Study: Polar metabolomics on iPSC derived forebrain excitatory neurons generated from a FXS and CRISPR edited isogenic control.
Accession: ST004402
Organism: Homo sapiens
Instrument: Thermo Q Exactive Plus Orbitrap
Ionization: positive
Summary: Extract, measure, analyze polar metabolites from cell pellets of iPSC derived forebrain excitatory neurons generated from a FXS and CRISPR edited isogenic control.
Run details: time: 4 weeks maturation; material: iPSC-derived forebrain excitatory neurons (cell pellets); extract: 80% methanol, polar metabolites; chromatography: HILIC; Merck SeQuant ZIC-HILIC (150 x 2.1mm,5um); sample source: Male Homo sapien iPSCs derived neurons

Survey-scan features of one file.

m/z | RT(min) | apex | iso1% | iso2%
100.051 | 8.89 | 9.6e4 | - | -
175.119 | 8.89 | 9.6e4 | - | -
244.165 | 8.89 | 7.9e4 | - | -
101.035 | 8.89 | 7.0e4 | - | -
132.089 | 8.89 | 5.1e4 | - | -
298.097 | 8.91 | 2.0e5 | - | -
421.111 | 8.91 | 1.5e5 | - | -
279.159 | 8.91 | 1.4e5 | - | -
169.134 | 8.91 | 9.3e4 | - | -
99.092 | 8.91 | 7.4e4 | - | -
403.085 | 8.93 | 3.2e5 | - | -
284.033 | 8.93 | 2.1e5 | - | -
301.127 | 8.93 | 1.5e5 | - | -
157.134 | 8.93 | 1.3e5 | - | -
155.118 | 8.93 | 9.6e4 | - | -
183.992 | 8.96 | 4.4e5 | - | -
334.197 | 8.96 | 7.9e4 | - | -
176.103 | 8.98 | 4.4e5 | - | -
386.112 | 8.98 | 2.8e5 | - | -
146.981 | 8.98 | 2.2e5 | - | -
393.094 | 8.98 | 1.7e5 | - | -
116.034 | 8.98 | 1.1e5 | - | -
74.024 | 8.98 | 9.1e4 | - | -
367.163 | 9.00 | 3.9e5 | - | -
263.049 | 9.00 | 1.4e5 | - | -
89.071 | 9.00 | 9.2e4 | - | -
98.060 | 9.05 | 3.2e5 | - | -
480.650 | 9.05 | 2.9e5 | - | -
469.657 | 9.05 | 2.3e5 | - | -
582.210 | 9.05 | 1.8e5 | - | -
91.784 | 9.05 | 1.3e5 | - | -
185.293 | 9.05 | 1.2e5 | - | -
182.865 | 9.05 | 1.1e5 | - | -
117.103 | 9.05 | 7.3e4 | - | -
378.124 | 9.08 | 5.0e5 | 42 | -
166.026 | 9.08 | 3.2e5 | - | -
294.580 | 9.08 | 2.6e5 | - | -
286.591 | 9.08 | 1.7e5 | - | -
80.973 | 9.08 | 1.1e5 | - | -
297.588 | 9.10 | 2.1e5 | - | -
